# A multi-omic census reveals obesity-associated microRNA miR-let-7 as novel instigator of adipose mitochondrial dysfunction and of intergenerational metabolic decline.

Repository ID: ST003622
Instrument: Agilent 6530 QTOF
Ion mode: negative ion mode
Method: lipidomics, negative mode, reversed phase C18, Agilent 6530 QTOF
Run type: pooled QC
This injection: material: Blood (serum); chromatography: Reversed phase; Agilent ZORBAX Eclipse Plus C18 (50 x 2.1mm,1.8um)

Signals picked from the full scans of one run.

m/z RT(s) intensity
568.347 84 5.0e3
271.227 84 5.1e3
469.296 85 3.7e3
478.293 85 1.3e4
224.024 85 3.5e3
540.365 87 4.3e3
353.214 87 4.1e3
568.358 88 9.5e3
473.282 91 1.8e4
226.189 92 5.0e3
606.376 94 4.8e3
249.185 97 9.6e3
225.185 99 3.0e4
489.277 99 1.6e4
307.188 99 5.8e3
158.975 105 9.8e3
341.268 105 4.7e3
100.933 106 5.6e3
355.227 108 3.8e3
582.377 111 4.3e5
1105.741 111 1.3e4
740.366 111 7.5e3
746.383 111 6.7e3
664.379 112 2.5e4
413.290 112 1.6e4
508.339 112 6.1e3
558.332 113 3.7e3
251.201 114 9.7e3
562.311 118 4.1e3
480.308 119 2.4e4
248.960 119 5.5e3
499.171 121 4.2e3
608.392 124 8.1e3
313.078 126 6.9e3
239.059 126 1.0e4
227.201 127 1.4e5
309.204 127 2.3e4
391.207 127 7.6e3
473.211 128 3.4e3
389.289 137 5.1e3
359.219 137 1.1e4
277.217 138 7.8e4
441.228 138 3.4e3
301.216 140 9.6e3
421.156 141 3.4e3
596.392 142 4.4e3
499.223 146 1.2e4
529.422 146 9.2e3
411.206 146 6.0e3
575.213 146 3.8e3
693.429 146 3.8e3
253.217 146 7.7e5
335.220 146 1.2e5
417.223 146 3.2e4
611.425 146 8.1e3
548.310 146 7.2e3
389.192 146 5.2e3
493.208 147 5.9e3
581.228 147 4.4e3
338.198 147 4.0e3
577.316 147 3.4e3
465.304 147 1.4e5
550.285 147 4.5e3
547.306 148 2.0e4
415.305 148 1.8e4
499.170 155 3.9e3
499.173 157 3.9e3
241.217 158 1.7e4
467.316 159 4.7e3
479.320 161 4.6e3
421.157 162 3.8e3
695.311 162 9.8e3
415.208 167 6.2e3
364.213 167 5.0e3
279.233 167 1.4e6
361.235 167 2.0e5
443.238 167 5.6e4
581.454 167 2.6e4
663.457 167 2.0e4
525.241 167 1.7e4
818.521 167 9.5e3
437.221 167 8.7e3
745.460 167 8.6e3
607.244 167 5.8e3
601.227 167 4.7e3
391.246 167 4.0e3
827.465 167 3.6e3
736.518 168 1.3e5
409.235 168 4.6e4
629.454 168 1.3e4
711.457 168 7.9e3
519.225 168 6.8e3
739.515 168 6.5e3
377.210 168 5.1e3
327.232 168 2.5e5
491.239 168 9.3e3
283.258 168 3.6e3
605.454 169 1.2e4
610.408 169 1.2e4
687.457 169 6.6e3
303.233 169 3.1e5
385.235 169 5.2e4
467.238 169 1.1e4
653.453 169 4.8e3
549.242 169 3.5e3
267.232 172 2.2e4
762.533 173 8.6e3
349.235 173 3.8e3
489.277 173 5.5e3
445.201 175 1.2e4
313.077 176 1.7e4
239.058 177 3.8e3
499.171 177 3.4e3
339.232 178 3.9e4
605.405 178 6.4e3
329.248 181 3.2e4
495.224 181 1.1e4
411.250 181 6.1e3
255.233 182 1.6e6
337.235 182 2.8e5
419.238 182 9.5e4
615.457 182 3.2e4
501.241 182 3.1e4
533.454 182 2.9e4
413.222 182 1.4e4
583.243 182 1.0e4
353.209 182 8.2e3
391.207 182 7.9e3
577.227 182 7.8e3
779.464 182 7.6e3
691.444 182 6.3e3
773.448 182 5.4e3
367.246 182 4.6e3
435.212 182 4.3e3
855.451 182 4.2e3
665.246 182 3.7e3
811.675 182 3.7e3
609.440 182 3.7e3
697.459 182 1.5e4
659.231 182 5.3e3
893.678 182 3.8e3
861.468 182 3.5e3
583.245 183 9.5e3
387.250 185 7.7e3
305.248 185 4.3e4
417.320 187 4.9e3
537.378 188 6.2e3
469.028 188 3.7e3
588.429 189 6.1e3
591.447 189 5.6e3
329.248 190 3.6e4
411.250 190 7.1e3
667.488 193 5.6e4
439.236 193 1.6e4
417.223 193 1.0e4
743.474 193 8.4e3
889.722 193 6.8e3
603.243 193 6.8e3
971.725 193 6.7e3
825.477 193 6.3e3
661.470 193 5.7e3
461.230 193 5.0e3
1053.728 193 4.0e3
913.498 193 3.5e3
281.249 193 2.8e6
363.251 193 4.4e5
445.253 193 1.2e5
585.485 193 7.0e4
527.257 193 3.3e4
749.490 193 2.3e4
521.240 193 1.2e4
366.228 193 9.7e3
609.259 193 9.7e3
831.494 193 8.4e3
393.261 193 6.3e3
499.224 193 4.3e3
907.481 193 4.1e3
965.708 193 3.7e3
622.381 193 3.7e3
379.226 194 1.0e4
339.208 194 4.2e3
306.251 194 4.9e3
685.245 195 4.7e3
349.235 195 3.9e3
764.550 199 4.1e4
355.264 199 7.7e3
846.553 199 4.2e3
590.445 201 1.5e4
560.434 202 4.2e4
331.263 202 3.5e4
269.248 202 1.9e4
413.268 202 6.1e3
572.434 202 5.5e3
445.199 204 9.7e3
602.444 205 2.4e4
604.460 207 6.3e4
389.274 207 5.8e3
307.263 207 3.4e4
239.059 208 4.3e3
313.078 208 7.4e3
